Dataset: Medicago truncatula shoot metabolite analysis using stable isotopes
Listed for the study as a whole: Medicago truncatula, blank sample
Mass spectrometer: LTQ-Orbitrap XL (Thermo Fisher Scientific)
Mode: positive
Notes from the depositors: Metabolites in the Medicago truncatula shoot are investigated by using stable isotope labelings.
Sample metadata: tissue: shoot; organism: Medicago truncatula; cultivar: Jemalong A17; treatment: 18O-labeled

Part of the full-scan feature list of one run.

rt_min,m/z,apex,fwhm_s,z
18.54,683.208,2.1e5,9,-
18.54,553.177,2.1e5,6,-
18.54,645.261,2.0e5,7,-
18.54,105.018,2.0e5,7,-
18.54,401.228,1.8e5,6,2
18.54,361.090,1.7e5,10,-
18.54,341.158,1.5e5,10,-
18.54,305.124,1.3e5,10,-
18.54,515.125,1.3e5,6,-
18.54,461.093,1.2e5,7,-
18.54,589.199,1.2e5,7,-
18.54,371.169,1.2e5,9,-
18.54,534.635,1.1e5,7,3
18.54,880.300,1.0e5,6,-
18.54,290.088,1.0e5,7,-
18.57,201.558,6.6e5,12,-
18.57,460.240,5.8e5,8,1
18.57,369.165,3.9e5,7,-
18.57,173.526,3.2e5,12,2
18.57,281.160,2.2e5,8,-
18.57,554.226,1.6e5,8,-
18.57,407.087,1.5e5,14,-
18.57,552.222,1.3e5,8,1
18.57,361.081,1.3e5,12,-
18.57,367.160,1.1e5,8,-
18.59,346.139,5.7e5,8,1
18.59,155.154,2.4e5,10,1
18.59,465.195,1.2e5,6,-
18.59,344.134,1.1e5,8,-
18.62,441.222,6.9e5,7,1
18.62,465.208,3.4e5,7,-
18.62,460.253,2.0e5,7,1
18.62,241.090,1.9e5,7,-
18.62,312.166,1.5e5,7,-
18.62,463.204,1.2e5,7,-
18.62,479.218,1.1e5,7,-
18.65,371.159,4.5e5,9,1
18.65,369.155,1.8e5,9,1
18.65,482.200,1.1e5,7,-
18.68,238.069,1.1e5,9,-
18.71,406.208,3.0e5,9,1
18.71,209.117,1.7e5,9,-
18.71,411.163,1.7e5,9,-
18.74,138.055,2.1e5,11,-
18.74,1079.100,1.9e5,11,3
18.74,132.004,1.7e5,161,-
18.74,412.218,1.5e5,9,-
18.74,280.168,1.5e5,7,-
18.74,925.373,1.3e5,7,1
18.74,925.516,1.3e5,10,1
18.74,925.230,1.3e5,10,-
18.74,925.802,1.1e5,10,1
18.77,218.102,4.9e5,10,1
18.77,358.208,1.8e5,10,-
18.77,925.659,1.5e5,8,-
18.77,429.211,1.4e5,10,-
18.77,184.003,1.4e5,62,-
18.80,265.155,2.4e5,8,-
18.80,130.159,1.4e5,12,-
18.80,367.153,1.1e5,14,-
18.84,316.212,2.4e5,10,-
18.84,300.199,1.4e5,10,2
18.87,413.756,2.5e5,8,-
18.87,406.165,1.7e5,28,1
18.87,414.758,1.5e5,8,-
18.87,408.169,1.5e5,30,1
18.91,375.188,4.6e5,11,1
18.91,381.176,2.1e5,9,-
18.91,405.233,1.3e5,6,-
18.91,363.165,1.2e5,9,-
18.91,187.110,1.1e5,11,-
18.91,373.183,1.0e5,11,-
18.94,472.178,5.8e5,9,1
18.94,470.173,3.3e5,9,1
18.98,195.088,4.2e5,60,-
18.98,153.116,3.9e5,9,1
18.98,406.208,3.3e5,11,1
18.98,456.222,2.7e5,9,1
18.98,461.177,2.4e5,9,1
18.98,419.180,1.9e5,9,-
18.98,411.163,1.7e5,11,-
18.98,209.117,1.5e5,11,-
18.98,536.227,1.4e5,11,1
18.98,239.075,1.4e5,9,1
18.98,454.217,1.2e5,9,1
19.01,597.171,4.2e5,8,1
19.01,245.186,2.8e5,8,1
19.01,283.127,1.7e5,11,-
19.05,516.268,4.4e5,8,1
19.05,205.082,3.3e5,11,1
19.05,514.264,2.1e5,8,1
19.05,213.162,1.8e5,8,-
19.05,521.223,1.4e5,8,-
19.05,472.203,1.2e5,8,-
19.05,211.158,1.1e5,8,-
19.05,412.218,1.1e5,10,-
19.08,529.217,3.0e5,10,-
19.08,527.213,1.9e5,10,-
19.08,459.206,1.5e5,10,2
19.08,355.164,1.4e5,8,-
